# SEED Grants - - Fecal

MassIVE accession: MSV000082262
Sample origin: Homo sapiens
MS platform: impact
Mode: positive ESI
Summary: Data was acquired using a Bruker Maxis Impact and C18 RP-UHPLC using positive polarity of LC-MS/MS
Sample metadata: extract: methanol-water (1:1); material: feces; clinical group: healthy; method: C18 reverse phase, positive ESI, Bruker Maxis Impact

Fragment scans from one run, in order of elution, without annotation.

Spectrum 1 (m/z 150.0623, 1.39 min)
                 mz  relative abundance
            105.035                 100
             95.049                  31
             77.039                  28
            143.036                   7
            106.040                   7
            132.083                   6
            148.111                   6
            134.095                   5

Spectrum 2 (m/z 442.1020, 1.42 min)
                 mz  relative abundance
            233.078                 100
            139.038                  55
            291.086                  15
            283.153                  13
            225.113                  13
            189.006                  12
            123.045                  11
            234.081                  11
            347.043                  10
            237.028                   9

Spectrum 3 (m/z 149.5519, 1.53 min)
                 mz  relative abundance
            105.034                 100
             95.048                  42
            143.038                  39
             77.038                  24
            106.037                  11
            134.097                   4
             79.052                   3
            105.005                   3

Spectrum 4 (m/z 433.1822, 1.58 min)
                 mz  relative abundance
            233.078                 100
            223.094                  31
            234.082                  14
            225.110                   8
            139.039                   6
            224.097                   4
            239.062                   4
            257.069                   4
            123.042                   2

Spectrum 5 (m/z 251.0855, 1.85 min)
                 mz  relative abundance
            234.952                 100
            216.941                  20
             91.053                  13
            198.930                  11
            151.040                   8
            215.060                   8
            192.098                   7
            199.026                   6
            235.951                   5
            105.033                   5

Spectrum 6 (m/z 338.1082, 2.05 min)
                 mz  relative abundance
            338.107                 100
            294.920                  60
            137.058                  36
            234.127                  34
            185.079                  31
            215.022                  28
            312.928                  26
            233.072                  23
            336.189                  20
            197.012                  19

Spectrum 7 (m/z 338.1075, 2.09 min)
                 mz  relative abundance
            338.108                 100
            294.918                  68
            234.123                  63
            215.022                  46
            137.061                  39
            197.010                  28
            312.926                  27
            185.079                  26
            105.032                  25
            199.028                  22

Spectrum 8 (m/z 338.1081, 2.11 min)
                 mz  relative abundance
            338.108                 100
            137.060                  51
            294.919                  46
            312.931                  43
            185.080                  41
            215.024                  38
            105.033                  31
            234.122                  31
            276.906                  30
            153.053                  28

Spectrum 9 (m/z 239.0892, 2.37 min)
                 mz  relative abundance
            175.123                 100
            221.128                  61
            107.060                  41
            105.034                  20
            193.133                  13
            119.060                  10
            147.092                   7
            237.162                   6
            163.075                   6
            176.127                   6

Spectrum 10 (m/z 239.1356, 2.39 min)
                 mz  relative abundance
            175.123                 100
            221.129                  62
            107.060                  39
            119.059                  13
            105.034                  11
            176.128                  10
            147.093                   9
            222.130                   7
            193.132                   6
            133.074                   6

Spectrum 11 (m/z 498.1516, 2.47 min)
                 mz  relative abundance
            185.081                 100
            153.055                  18
            209.081                   9
            186.084                   9
            197.081                   8
            227.092                   8
            154.061                   6
            170.057                   6
            403.091                   5
            259.066                   5

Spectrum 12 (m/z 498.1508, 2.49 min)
                 mz  relative abundance
            185.081                 100
            153.054                  22
            209.081                  10
            186.084                  10
            154.061                   8
            197.081                   7
            227.092                   7
            170.057                   6
            194.057                   5
            403.091                   5

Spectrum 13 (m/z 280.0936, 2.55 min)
                 mz  relative abundance
            124.086                 100
            204.044                  63
            108.044                  59
            156.011                  47
             92.049                  37
            213.113                  19
            186.033                  14
            125.089                  10
            122.071                   8
            205.046                   6

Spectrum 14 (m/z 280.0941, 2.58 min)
                 mz  relative abundance
            124.087                 100
            204.044                  61
            108.044                  60
            156.011                  51
             92.049                  35
            213.114                  19
            186.033                  14
            125.089                   9
            122.071                   9
            205.046                   6

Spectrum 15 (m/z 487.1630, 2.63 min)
                 mz  relative abundance
            301.073                 100
            209.079                  35
            302.076                  15
            303.071                   5
            210.082                   4
            226.025                   3

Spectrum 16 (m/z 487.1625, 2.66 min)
                 mz  relative abundance
            301.073                 100
            209.079                  41
            302.076                  16
            210.082                   5
            303.070                   5
            226.026                   3

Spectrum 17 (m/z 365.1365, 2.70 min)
                 mz  relative abundance
            365.137                 100
            347.167                  16
            190.954                  16
            362.243                  15
            363.166                  15
            233.071                  14
            363.241                  14
            195.055                  14
            349.159                  13
             98.975                  12

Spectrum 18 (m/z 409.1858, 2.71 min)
                 mz  relative abundance
            409.188                 100
            391.194                  39
            407.189                  18
            392.199                  10
            347.168                   2
            323.121                   2
            248.148                   2
            141.056                   2
            230.139                   2
            393.200                   2

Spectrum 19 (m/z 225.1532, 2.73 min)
                 mz  relative abundance
            207.149                 100
            179.154                  32
             96.068                  22
            109.075                  11
             95.060                   9
            208.153                   8
            110.083                   3
            180.157                   3
            165.138                   2
            123.091                   2

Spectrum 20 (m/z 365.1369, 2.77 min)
                 mz  relative abundance
            365.138                 100
            191.156                  17
            237.159                  17
            349.173                  16
            362.240                  16
            167.068                  12
            363.196                  12
            233.074                  12
             84.080                  12
            136.076                  11

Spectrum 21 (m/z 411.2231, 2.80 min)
                 mz  relative abundance
            409.186                 100
            391.193                  13
            408.193                  10
            181.050                   7
            265.116                   7
            124.040                   7
            233.069                   7
            393.206                   6
            193.068                   6
            251.081                   5

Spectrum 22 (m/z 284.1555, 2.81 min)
                 mz  relative abundance
            265.142                 100
            284.155                  34
            266.145                  20
            195.054                  16
            167.071                  11
            282.127                   9
            233.069                   9
            177.046                   9
            159.034                   8
            114.066                   6

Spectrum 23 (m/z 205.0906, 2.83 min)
                 mz  relative abundance
            163.027                 100
            181.038                  57
            145.018                  44
            139.052                  44
            161.066                  40
            119.001                  39
            126.043                  31
            100.991                  30
            183.079                  29
            189.044                  28

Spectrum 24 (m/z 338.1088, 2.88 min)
                 mz  relative abundance
            181.049                 100
            192.103                  33
            105.033                  30
            237.028                  27
            210.112                  27
            318.182                  26
            338.111                  23
            175.123                  23
            194.117                  22
            323.196                  20

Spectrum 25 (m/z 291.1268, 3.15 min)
                 mz  relative abundance
            291.128                 100
            207.055                  54
            251.081                  49
            161.066                  49
            269.116                  48
            139.052                  34
            215.023                  30
            163.028                  30
            247.104                  29
            277.096                  27

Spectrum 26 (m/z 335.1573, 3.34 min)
                 mz  relative abundance
            335.158                 100
            313.144                  45
            161.066                  34
            251.082                  32
            207.056                  30
            277.098                  22
            233.072                  21
            291.131                  17
            139.053                  15
            163.029                  14

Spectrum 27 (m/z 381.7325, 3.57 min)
                 mz  relative abundance
             89.061                 100
            133.087                  84
            177.115                  38
            251.082                  31
            359.189                  30
            277.099                  30
            207.056                  22
            233.073                  19
            258.139                  15
             87.046                  15

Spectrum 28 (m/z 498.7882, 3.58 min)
                 mz  relative abundance
            133.087                 100
             89.061                  82
            497.171                  77
            349.188                  59
            393.216                  58
            476.246                  53
            305.161                  43
            155.071                  35
            261.135                  34
            217.107                  32

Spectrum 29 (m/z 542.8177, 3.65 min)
                 mz  relative abundance
            133.088                 100
             89.061                  74
            393.217                  39
            349.190                  37
            520.275                  33
            177.115                  30
            305.163                  29
            261.136                  27
            437.245                  27
            337.112                  24

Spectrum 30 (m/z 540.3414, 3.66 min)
                 mz  relative abundance
            133.088                 100
             89.061                  73
            393.217                  37
            520.276                  34
            177.115                  33
            349.189                  33
            305.162                  31
            261.135                  30
            437.244                  28
            217.109                  27

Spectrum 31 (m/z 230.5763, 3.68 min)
                 mz  relative abundance
            105.036                 100
            149.062                  62
            215.027                  52
            197.016                  38
            179.005                  23
            160.994                  11
            106.039                  10
             95.051                   9
            150.066                   9
             77.040                   6

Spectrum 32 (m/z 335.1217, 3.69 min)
                 mz  relative abundance
            230.075                 100
            105.035                  84
            215.027                  57
            285.071                  49
            197.016                  40
            267.060                  35
            179.005                  23
            163.031                  21
            149.062                  19
            207.058                  15

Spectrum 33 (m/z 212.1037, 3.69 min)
                 mz  relative abundance
            105.036                 100
            149.062                  53
            106.039                  11
             95.051                  10
            150.066                   8
             77.040                   7

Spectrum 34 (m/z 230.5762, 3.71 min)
                 mz  relative abundance
            105.036                 100
            149.062                  62
            215.027                  53
            197.016                  38
            179.005                  22
            106.039                  11
            160.994                  11
             95.050                  10
            150.066                   8
             77.040                   7

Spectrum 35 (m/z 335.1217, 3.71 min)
                 mz  relative abundance
            230.075                 100
            105.035                  84
            215.027                  56
            285.070                  49
            197.016                  41
            267.059                  37
            179.005                  24
            163.031                  20
            149.062                  19
            207.058                  15

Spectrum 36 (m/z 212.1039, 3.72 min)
                 mz  relative abundance
            105.036                 100
            149.062                  50
            106.039                  11
             95.051                  10
             77.040                   7
            150.066                   7

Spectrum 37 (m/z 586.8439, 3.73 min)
                 mz  relative abundance
            133.088                 100
             89.061                  77
            177.115                  37
            393.216                  34
            437.244                  34
            349.190                  30
            261.136                  28
            305.163                  27
            564.303                  23
            155.073                  21

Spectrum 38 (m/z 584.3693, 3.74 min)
                 mz  relative abundance
            133.088                 100
             89.061                  65
            393.218                  35
            437.245                  33
            177.115                  32
            349.190                  31
            305.164                  28
            261.136                  25
            217.109                  18
            155.073                  17

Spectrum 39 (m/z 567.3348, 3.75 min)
                 mz  relative abundance
            133.088                 100
            564.303                  97
             89.061                  71
            564.805                  61
            565.304                  33
            177.115                  29
            393.216                  26
            437.246                  22
            111.046                  19
            481.275                  19

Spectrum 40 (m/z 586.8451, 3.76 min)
                 mz  relative abundance
            133.088                 100
             89.061                  75
            437.244                  42
            393.217                  40
            177.115                  36
            305.164                  30
            349.190                  29
            261.136                  25
            481.272                  25
            217.109                  21

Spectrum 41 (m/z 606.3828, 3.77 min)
                 mz  relative abundance
            133.088                 100
             89.061                  61
            177.116                  39
            393.217                  36
            437.244                  35
            349.190                  30
            305.163                  26
            261.136                  22
            481.271                  22
            217.109                  19

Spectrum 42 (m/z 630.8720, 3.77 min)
                 mz  relative abundance
            133.088                 100
             89.062                  55
            437.244                  40
            393.216                  36
            177.115                  36
            181.053                  35
            481.270                  30
            349.189                  27
            305.163                  25
            261.136                  19

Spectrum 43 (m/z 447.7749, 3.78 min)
                 mz  relative abundance
            233.081                 100
             89.062                  80
            133.088                  79
            445.248                  68
            180.105                  63
            181.050                  37
            301.104                  37
            177.117                  29
            259.120                  25
            102.069                  25

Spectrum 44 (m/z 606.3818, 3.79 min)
                 mz  relative abundance
            133.088                 100
             89.061                  71
            437.245                  39
            393.217                  37
            177.115                  35
            349.189                  29
            481.272                  28
            305.163                  27
            261.136                  23
            155.074                  17

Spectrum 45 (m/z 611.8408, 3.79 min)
                 mz  relative abundance
            611.840                 100
            608.831                  71
            608.329                  62
            609.333                  32
            133.088                  18
            437.244                  18
            393.218                  16
             89.061                  15
            349.190                  14
            481.271                  13

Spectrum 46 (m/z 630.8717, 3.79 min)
                 mz  relative abundance
            133.088                 100
             89.061                  67
            177.116                  39
            393.217                  30
            437.244                  30
            349.190                  27
            305.163                  24
            481.272                  22
            261.135                  21
            155.073                  18

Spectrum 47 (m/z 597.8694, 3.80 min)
                 mz  relative abundance
            133.088                 100
             89.061                  69
            151.042                  40
            177.116                  32
            393.217                  27
            437.245                  27
            595.353                  24
            305.164                  21
            349.190                  21
            481.274                  21

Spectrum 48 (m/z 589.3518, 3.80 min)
                 mz  relative abundance
            133.088                 100
            586.317                  88
             89.061                  68
            586.820                  58
            587.319                  36
            177.115                  32
            393.217                  20
            137.062                  16
            481.275                  16
            180.105                  16

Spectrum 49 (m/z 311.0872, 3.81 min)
                 mz  relative abundance
            156.080                 100
            156.014                  42
            108.046                  37
            311.087                  23
             92.051                  20
            245.108                  14
            154.064                  11
            173.061                   8
            218.027                   8
            155.072                   7

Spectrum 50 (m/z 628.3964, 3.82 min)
                 mz  relative abundance
            133.088                 100
             89.061                  66
            177.115                  35
            437.245                  34
            393.218                  32
            481.271                  31
            349.189                  24
            305.163                  24
            261.136                  19
             87.045                  17

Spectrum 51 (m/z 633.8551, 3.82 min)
                 mz  relative abundance
            633.854                 100
            630.846                  47
            630.344                  45
            344.179                  28
            631.346                  21
            343.172                  11
            133.088                  10
            437.244                   8
            393.217                   7
            481.271                   7

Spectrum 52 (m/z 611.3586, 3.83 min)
                 mz  relative abundance
            133.088                 100
            608.330                  99
             89.061                  71
            608.832                  59
            609.335                  44
            177.115                  28
            437.245                  20
            486.270                  19
             87.046                  17
            481.269                  17

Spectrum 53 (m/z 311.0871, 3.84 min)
                 mz  relative abundance
            156.080                 100
            156.014                  42
            108.046                  40
             92.051                  23
            311.087                  18
            245.108                  12
            154.064                  12
            155.072                   8
            173.061                   8
            218.027                   8

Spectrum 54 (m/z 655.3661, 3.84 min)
                 mz  relative abundance
            655.367                 100
            652.358                  41
            652.859                  26
            653.360                  14
            133.088                   6
            437.245                   4
             89.062                   4
            653.861                   4
            481.272                   4
            393.218                   3

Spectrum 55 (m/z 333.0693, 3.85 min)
                 mz  relative abundance
            149.063                 100
            257.134                  34
            105.035                  32
            333.071                  20
            285.129                  19
            150.066                  12
            210.117                  11
            209.073                  10
            243.119                   9
            215.026                   8

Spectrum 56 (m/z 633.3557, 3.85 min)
                 mz  relative abundance
            633.353                 100
            630.344                  29
            133.088                  20
            630.846                  19
             89.062                  12
            631.346                   8
            177.115                   7
            437.245                   5
            481.273                   5
            393.218                   4

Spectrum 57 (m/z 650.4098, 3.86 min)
                 mz  relative abundance
            133.088                 100
             89.061                  64
            177.115                  37
            437.244                  35
            337.112                  33
            481.272                  31
            393.217                  27
            525.298                  26
            349.190                  23
            305.164                  22

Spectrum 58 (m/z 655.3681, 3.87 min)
                 mz  relative abundance
            655.367                 100
            652.358                  28
            652.861                  20
            653.360                  10
            133.088                   7
             89.061                   6
            437.246                   5
            481.272                   4
            393.218                   4
            525.299                   4

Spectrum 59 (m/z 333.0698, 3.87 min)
                 mz  relative abundance
            149.062                 100
            105.035                  30
            333.069                  24
            257.135                  23
            215.026                  13
            285.131                  12
            210.117                  11
            150.065                  10
            181.053                   8
            197.016                   8

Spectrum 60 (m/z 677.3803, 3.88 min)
                 mz  relative abundance
            677.381                 100
            674.372                  35
            674.873                  24
            675.375                  10
            133.088                   6
            481.273                   5
            437.245                   4
            675.875                   4
            393.219                   4
             89.061                   4

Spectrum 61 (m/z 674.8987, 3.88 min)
                 mz  relative abundance
            133.088                 100
             89.061                  60
            177.115                  38
            437.245                  30
            481.273                  29
            393.218                  23
            305.163                  21
            525.300                  20
            349.192                  20
            261.137                  15

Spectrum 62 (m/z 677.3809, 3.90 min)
                 mz  relative abundance
            677.381                 100
            674.372                  40
            674.873                  27
            675.375                  13
            133.088                  11
            481.272                   7
             89.061                   7
            437.244                   7
            393.218                   6
            525.300                   5

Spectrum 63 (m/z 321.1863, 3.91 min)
                 mz  relative abundance
            150.094                 100
            136.078                  75
            168.105                  74
            108.083                  71
            178.089                  34
            126.093                  29
            196.101                  26
             83.087                  18
            319.158                  13
            148.078                   9

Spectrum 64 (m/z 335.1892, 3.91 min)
                 mz  relative abundance
            335.190                 100
            149.063                  12
            150.066                   8
            333.176                   7
            215.026                   5
            207.115                   4
            105.036                   4
            197.016                   3
            210.120                   3
            225.050                   3

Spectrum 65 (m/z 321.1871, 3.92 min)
                 mz  relative abundance
            150.094                 100
            108.083                  78
            168.105                  78
            136.078                  73
            178.090                  38
            126.094                  34
            196.101                  26
             83.087                  18
            319.159                  12
            233.170                  11

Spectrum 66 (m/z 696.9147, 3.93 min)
                 mz  relative abundance
            133.088                 100
             89.061                  55
            177.116                  40
            437.245                  27
            481.272                  26
            393.219                  22
            525.300                  19
            349.191                  18
            305.165                  15
             87.046                  14

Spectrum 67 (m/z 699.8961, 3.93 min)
                 mz  relative abundance
            699.897                 100
            696.888                  38
            696.386                  36
            697.390                  19
            133.088                  16
            437.246                  12
            481.272                  12
            393.218                  10
            525.300                   9
             89.061                   9

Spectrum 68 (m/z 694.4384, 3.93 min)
                 mz  relative abundance
            133.089                 100
             89.061                  60
            177.115                  43
            481.273                  36
            437.246                  35
            393.218                  26
            525.300                  24
            349.192                  24
            305.165                  21
            261.136                  17

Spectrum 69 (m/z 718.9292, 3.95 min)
                 mz  relative abundance
            133.089                 100
             89.061                  52
            177.116                  37
            181.054                  32
            437.246                  24
            481.272                  21
            393.219                  20
            525.301                  19
            349.193                  19
            305.164                  13

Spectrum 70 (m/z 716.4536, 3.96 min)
                 mz  relative abundance
            133.089                 100
             89.062                  62
            177.116                  47
            481.273                  32
            437.245                  28
            525.299                  28
            181.054                  27
            305.164                  22
            349.192                  22
            393.219                  21

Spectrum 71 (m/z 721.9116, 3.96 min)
                 mz  relative abundance
            721.911                 100
            718.903                  35
            718.400                  34
            719.402                  16
            133.088                  15
            437.246                  11
            481.273                  11
             89.061                  11
            525.299                  10
            393.219                  10

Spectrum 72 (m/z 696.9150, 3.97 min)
                 mz  relative abundance
            133.088                 100
             89.062                  69
            695.248                  69
            177.116                  59
            351.222                  22
            695.410                  22
            180.106                  21
            349.191                  21
            277.101                  20
            481.275                  20

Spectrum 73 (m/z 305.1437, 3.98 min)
                 mz  relative abundance
            305.144                 100
            180.105                  75
            261.105                  36
            290.220                  34
            148.078                  32
            215.027                  32
            167.074                  30
            197.018                  30
            107.088                  29
            259.092                  29

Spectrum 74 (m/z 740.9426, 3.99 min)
                 mz  relative abundance
            133.088                 100
             89.062                  50
            177.116                  37
            481.272                  22
            437.246                  19
            525.302                  18
            393.217                  17
             87.046                  15
            305.164                  14
            349.192                  14

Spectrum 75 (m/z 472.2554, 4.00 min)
                 mz  relative abundance
            180.106                 100
            347.169                  18
            303.178                  17
            181.109                  12
            168.069                   8
            124.078                   6
            348.173                   5
            304.180                   4
            249.152                   4
            469.293                   3

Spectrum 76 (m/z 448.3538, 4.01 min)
                 mz  relative abundance
            430.342                 100
            431.346                  32
            428.328                   7
            128.073                   7
            273.228                   5
            432.348                   5
            161.136                   3
            433.265                   3
            255.216                   2
            180.106                   2

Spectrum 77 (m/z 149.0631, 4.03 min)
                 mz  relative abundance
            105.038                 100
             95.051                  50
             77.040                  25
            149.063                  22
            106.040                   7
            105.004                   4
             96.053                   3

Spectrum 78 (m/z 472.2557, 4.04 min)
                 mz  relative abundance
            180.106                 100
            347.169                  20
            303.178                  15
            181.110                  10
            168.070                   6
            348.173                   5
            124.078                   5
            304.181                   3
            469.291                   3
            261.117                   2

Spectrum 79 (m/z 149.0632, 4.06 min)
                 mz  relative abundance
            105.037                 100
             95.052                  33
             77.041                  26
            149.063                  24
            106.042                   6
             91.055                   5
            104.055                   3

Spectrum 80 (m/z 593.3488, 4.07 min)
                 mz  relative abundance
            344.182                 100
            593.349                  73
            343.174                  54
            345.188                  46
            470.277                  45
            468.262                  44
            469.268                  30
            471.280                  11
            346.192                   8
            591.332                   6

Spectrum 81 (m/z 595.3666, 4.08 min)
                 mz  relative abundance
            470.279                 100
            595.367                  81
            345.191                  52
            471.282                  31
            344.183                  19
            346.194                  11
            593.351                   8
            343.175                   8
            472.285                   4
            468.263                   4

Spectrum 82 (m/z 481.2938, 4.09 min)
                 mz  relative abundance
            315.241                 100
            309.193                  64
            375.264                  60
            327.205                  60
            187.153                  53
            173.137                  50
            369.216                  49
            161.136                  49
            385.248                  48
            479.280                  45

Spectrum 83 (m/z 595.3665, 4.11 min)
                 mz  relative abundance
            470.279                 100
            595.367                  66
            345.191                  50
            471.282                  34
            346.194                  12
            344.183                   7
            472.285                   5
            166.091                   4
            126.094                   3
            343.174                   3

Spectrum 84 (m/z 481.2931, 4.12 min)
                 mz  relative abundance
            315.242                 100
            309.193                  59
            375.264                  54
            327.204                  54
            243.145                  48
            385.248                  47
            187.153                  47
            173.137                  45
            479.278                  44
            145.105                  41

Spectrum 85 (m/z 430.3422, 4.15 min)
                 mz  relative abundance
            430.343                 100
            233.083                  37
            180.105                  29
            427.243                  20
            128.073                  18
            209.123                  18
            168.108                  18
            302.203                  17
            428.330                  16
            389.204                  15

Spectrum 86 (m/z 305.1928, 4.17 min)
                 mz  relative abundance
            180.106                 100
            290.219                  56
            262.224                  10
            181.109                   9
            179.135                   8
            120.083                   5
            136.078                   5
            121.091                   4
            122.063                   4
            192.144                   4

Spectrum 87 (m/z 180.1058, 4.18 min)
                 mz  relative abundance
            120.084                 100
            121.091                  76
            180.106                  28
            106.066                  21
            122.094                   8
             91.057                   8
            107.073                   7
            162.096                   6
            134.099                   6
            174.988                   5

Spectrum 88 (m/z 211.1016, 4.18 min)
                 mz  relative abundance
            105.036                 100
            149.063                  44
            203.101                  11
             95.051                   8
             77.040                   6
            201.083                   5
            185.088                   5
            106.039                   5
            115.009                   5
            133.020                   5

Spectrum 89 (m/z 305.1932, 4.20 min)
                 mz  relative abundance
            180.106                 100
            290.219                  68
            262.223                  10
            179.135                  10
            181.110                   8
            136.079                   6
            120.084                   6
            291.222                   5
            192.143                   4
            162.095                   4

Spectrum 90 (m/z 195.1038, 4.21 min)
                 mz  relative abundance
             96.070                 100
            109.078                  69
            135.048                  26
             91.057                  21
            123.097                  17
            105.046                  14
             95.050                  11
            115.008                  11
            107.083                  11
            110.087                  10

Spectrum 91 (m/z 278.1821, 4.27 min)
                 mz  relative abundance
            278.182                 100
             86.098                  73
            168.142                  62
            149.063                  59
            112.078                  53
            123.046                  35
            131.052                  33
            147.084                  20
            193.091                  16
            234.956                  13

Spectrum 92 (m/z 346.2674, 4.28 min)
                 mz  relative abundance
            193.163                 100
            293.219                  95
            275.209                  93
            211.174                  91
            127.115                  89
            123.083                  87
            107.088                  75
            155.110                  72
            125.098                  70
            189.131                  61

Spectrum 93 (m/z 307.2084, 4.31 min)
                 mz  relative abundance
            182.122                 100
            122.099                  65
            247.187                  15
            164.111                  13
            126.094                   8
            183.125                   8
            123.103                   6
            136.115                   4
             83.088                   3
            248.191                   3

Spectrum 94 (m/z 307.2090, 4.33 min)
                 mz  relative abundance
            182.122                 100
            122.099                  78
            247.186                  15
            164.111                  14
            183.125                   9
            126.094                   9
            123.103                   7
             83.088                   5
            136.115                   4
            109.090                   2

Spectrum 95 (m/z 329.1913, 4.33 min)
                 mz  relative abundance
            209.123                 100
            329.192                  84
            149.063                  49
            125.062                  41
            163.116                  18
            191.111                  18
            127.115                  16
            105.035                  16
            181.126                  13
            210.125                  13

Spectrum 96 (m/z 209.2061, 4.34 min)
                 mz  relative abundance
            209.206                 100
            152.134                  50
            105.036                  22
            149.064                  11
             95.062                   7
            139.125                   7
            165.143                   6
            109.078                   5
            153.138                   4
             96.069                   3

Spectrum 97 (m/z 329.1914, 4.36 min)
                 mz  relative abundance
            329.192                 100
            149.063                  63
            209.122                  55
            125.062                  38
            105.035                  22
            163.115                  16
            127.114                  15
            144.142                  15
            191.111                  15
             95.087                  13

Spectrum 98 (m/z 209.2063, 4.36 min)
                 mz  relative abundance
            209.206                 100
            152.134                  49
            105.036                  20
            149.063                  11
            165.142                   9
             95.061                   7
            139.126                   7
            109.078                   5
            153.138                   5
             96.070                   3

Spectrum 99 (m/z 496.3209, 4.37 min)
                 mz  relative abundance
            496.322                 100
            398.351                  94
            380.341                  44
            416.363                  39
            399.356                  29
            493.288                  21
            161.137                  17
            353.185                  16
            255.216                  14
            417.366                  13

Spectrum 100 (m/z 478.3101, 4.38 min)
                 mz  relative abundance
            380.341                 100
            478.311                  38
            381.344                  33
            398.352                  32
            399.354                  10
            382.349                   5
            476.335                   3
            142.162                   3
            475.334                   3
            267.164                   2

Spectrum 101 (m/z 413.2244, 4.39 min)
                 mz  relative abundance
            413.225                 100
            411.212                  28
            411.283                  12
            410.274                   9
            180.106                   9
            149.099                   6
            211.103                   5
            206.159                   5
            147.119                   5
            107.088                   5

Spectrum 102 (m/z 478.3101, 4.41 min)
                 mz  relative abundance
            380.341                 100
            478.311                  36
            398.351                  33
            381.344                  33
            399.354                  10
            382.349                   4
            476.335                   3
            142.162                   3
            184.173                   3
            286.208                   3

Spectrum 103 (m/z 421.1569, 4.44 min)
                 mz  relative abundance
            421.157                 100
            419.251                  12
            419.215                   5
            269.182                   4
            149.134                   2
            159.121                   2
            107.088                   1
            333.100                   1
            121.104                   1
            135.120                   1

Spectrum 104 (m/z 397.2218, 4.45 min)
                 mz  relative abundance
            272.135                 100
            273.137                  20
            149.063                  11
            395.248                  10
            395.213                   8
            395.297                   5
            105.036                   4
            212.112                   4
            257.111                   3
            147.120                   3

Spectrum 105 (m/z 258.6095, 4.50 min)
                 mz  relative abundance
            105.036                 100
            215.028                  47
            163.079                  43
            197.017                  33
            179.006                  19
            106.039                  10
            160.995                   8
            164.083                   5
             95.051                   5
            216.031                   4

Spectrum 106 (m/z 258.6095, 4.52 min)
                 mz  relative abundance
            105.036                 100
            215.028                  42
            163.079                  42
            197.017                  30
            179.006                  17
            106.039                  10
            160.995                   9
            164.083                   5
             95.051                   4
            216.031                   4

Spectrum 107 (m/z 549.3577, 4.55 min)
                 mz  relative abundance
            300.190                 100
            299.183                  55
            549.358                  41
            301.195                  26
            425.277                  24
            424.271                  21
            426.284                  13
            302.199                   4
            427.288                   3
            261.116                   3

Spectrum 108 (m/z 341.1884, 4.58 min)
                 mz  relative abundance
            215.028                 100
            163.079                  86
            271.128                  84
            105.035                  81
            197.017                  79
            253.117                  59
            179.006                  47
            247.093                  41
            263.090                  41
            149.015                  41

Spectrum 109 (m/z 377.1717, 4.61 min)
                 mz  relative abundance
            258.108                 100
            215.028                  68
            295.093                  51
            197.017                  45
            313.104                  27
            179.006                  25
            105.036                  24
            197.088                  23
            206.093                  13
            191.064                  11

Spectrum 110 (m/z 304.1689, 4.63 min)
                 mz  relative abundance
            215.028                 100
            197.016                  73
            287.124                  64
            269.113                  52
            179.006                  45
            247.091                  30
            231.097                  29
            105.036                  25
            191.064                  22
            251.102                  18

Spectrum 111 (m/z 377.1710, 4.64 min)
                 mz  relative abundance
            215.028                 100
            258.108                  91
            197.016                  62
            295.093                  59
            105.035                  30
            179.005                  30
            313.102                  29
            197.087                  28
            375.186                  22
            191.064                  21

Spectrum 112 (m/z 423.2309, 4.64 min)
                 mz  relative abundance
            421.265                 100
            245.144                  85
            125.098                  83
            258.108                  80
            387.246                  67
            217.148                  66
            215.028                  61
            189.117                  61
            227.134                  56
            171.105                  52

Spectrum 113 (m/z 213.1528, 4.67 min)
                 mz  relative abundance
            105.036                 100
            149.062                  40
             95.051                  19
            106.039                  15
            107.087                  12
             91.056                  10
             77.040                   9
             81.071                   9
            119.088                   8
            105.072                   8

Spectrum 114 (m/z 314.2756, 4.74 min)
                 mz  relative abundance
            128.146                 100
            149.063                  31
            105.035                  13
            129.149                   7
            168.141                   5
            150.066                   4
            186.153                   2
             69.073                   2
            125.097                   2
            133.104                   2

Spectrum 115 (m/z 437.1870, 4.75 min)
                 mz  relative abundance
            435.172                 100
            435.281                  11
            235.138                  10
            435.245                   9
            377.166                   7
            437.184                   5
            175.115                   4
            317.144                   3

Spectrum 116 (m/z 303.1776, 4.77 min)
                 mz  relative abundance
            243.155                 100
            123.046                  43
            303.179                  32
            112.078                  28
            179.135                  16
            230.145                  16
            215.122                  16
            244.158                  15
            166.090                  13
            138.094                  10

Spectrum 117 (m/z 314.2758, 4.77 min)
                 mz  relative abundance
            149.063                 100
            128.146                  41
            105.036                  34
            245.074                  18
            263.086                  14
            150.066                  11
            227.063                   8
            168.142                   7
             95.088                   5
            189.050                   5

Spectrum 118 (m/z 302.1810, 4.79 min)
                 mz  relative abundance
            243.154                 100
            123.046                  96
            302.181                  70
            112.078                  53
            179.134                  27
            215.122                  23
            164.110                  22
            138.094                  17
            244.157                  17
            230.146                  15
